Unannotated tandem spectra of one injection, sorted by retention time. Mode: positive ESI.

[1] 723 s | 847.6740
strong (>30%): 547.472 548.473 549.487 550.489 574.491 576.505 602.521 847.663
medium (5-30%): 575.501 601.518

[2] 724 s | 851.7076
strong (>30%): 578.522 851.712
medium (5-30%): 551.503 552.507 577.518
weak (<5%): 549.487 550.493 553.510 576.507 606.550

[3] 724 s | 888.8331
strong (>30%): 589.517 591.535 601.520
medium (5-30%): 575.501 577.516 578.519 602.519 603.527 615.530 871.746

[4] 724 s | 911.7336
strong (>30%): 911.736
medium (5-30%): 823.637 853.730 893.725
weak (<5%): 599.512 601.525 771.613 822.631 829.729 894.740

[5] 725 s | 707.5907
strong (>30%): 707.597
medium (5-30%): 165.092 427.358 429.373 441.300 445.369
weak (<5%): 203.105 205.122 245.155 602.526

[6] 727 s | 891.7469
strong (>30%): 891.739
medium (5-30%): 577.517 591.536 592.539 604.538
weak (<5%): 551.507 576.509 578.521 603.539 618.544

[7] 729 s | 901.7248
strong (>30%): 601.518 602.523 603.533 604.537
medium (5-30%): 600.506 884.776
weak (<5%): 599.503 621.486 866.767

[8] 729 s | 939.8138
strong (>30%): 939.807
medium (5-30%): 59.065 854.730 881.753 921.742
weak (<5%): 851.673 857.752 879.719 879.739 879.764

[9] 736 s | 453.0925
strong (>30%): 259.065 453.095
medium (5-30%): 217.018
weak (<5%): 258.259

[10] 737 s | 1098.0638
strong (>30%): 601.519 602.521 797.737 798.740 799.752 800.756 1080.997
medium (5-30%): 903.738 1094.535
weak (<5%): 824.756

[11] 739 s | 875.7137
strong (>30%): 575.504 576.508 577.519 578.523 601.519 602.523
medium (5-30%): 604.539 858.763
weak (<5%): 603.533 873.009

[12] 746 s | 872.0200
strong (>30%): 573.488 574.491 600.505 854.733
medium (5-30%): 572.476 575.502 576.505 598.491 599.502 615.496

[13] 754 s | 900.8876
strong (>30%): 601.519 603.533
medium (5-30%): 599.503 600.507 602.523 883.773
weak (<5%): 263.237 339.290 865.763 897.943

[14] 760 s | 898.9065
strong (>30%): 599.504 601.518 881.759
medium (5-30%): 600.508 603.534
weak (<5%): 263.237 339.290 577.518 863.746 895.929

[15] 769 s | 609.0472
strong (>30%): 393.036
medium (5-30%): 217.018 609.046

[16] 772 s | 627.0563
strong (>30%): 239.000 393.034 433.028 609.046
medium (5-30%): 217.018 450.982 627.053
weak (<5%): 348.872 353.046 540.893

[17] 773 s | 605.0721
strong (>30%): 217.018 411.045
medium (5-30%): 587.062 605.070

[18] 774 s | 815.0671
strong (>30%): 427.012 603.030 621.041 797.059 815.069
weak (<5%): 232.984 324.908 445.021

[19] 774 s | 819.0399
strong (>30%): 393.034 819.044
medium (5-30%): 431.010 521.457 601.519 607.030 624.969 625.033 633.579 801.049

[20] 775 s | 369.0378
strong (>30%): 195.037 369.038
medium (5-30%): 116.968 128.969 156.999 159.017 193.021 266.933 308.989 326.990

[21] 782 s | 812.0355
strong (>30%): 618.005
medium (5-30%): 441.988 812.033
weak (<5%): 515.900 531.895 575.956

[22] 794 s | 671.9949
strong (>30%): 441.987 618.004 636.015 671.990
medium (5-30%): 339.882 477.965
weak (<5%): 195.036 371.875

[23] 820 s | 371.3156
strong (>30%): 116.969 195.036
medium (5-30%): 134.979 184.856 268.950 310.997 329.007 353.044
weak (<5%): 129.054 371.312

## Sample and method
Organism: Rattus norvegicus
Study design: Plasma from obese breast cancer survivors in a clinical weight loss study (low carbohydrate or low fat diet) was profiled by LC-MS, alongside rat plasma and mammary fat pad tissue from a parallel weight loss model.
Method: QTOF positive mode
Material: mammary gland fat pad
Title: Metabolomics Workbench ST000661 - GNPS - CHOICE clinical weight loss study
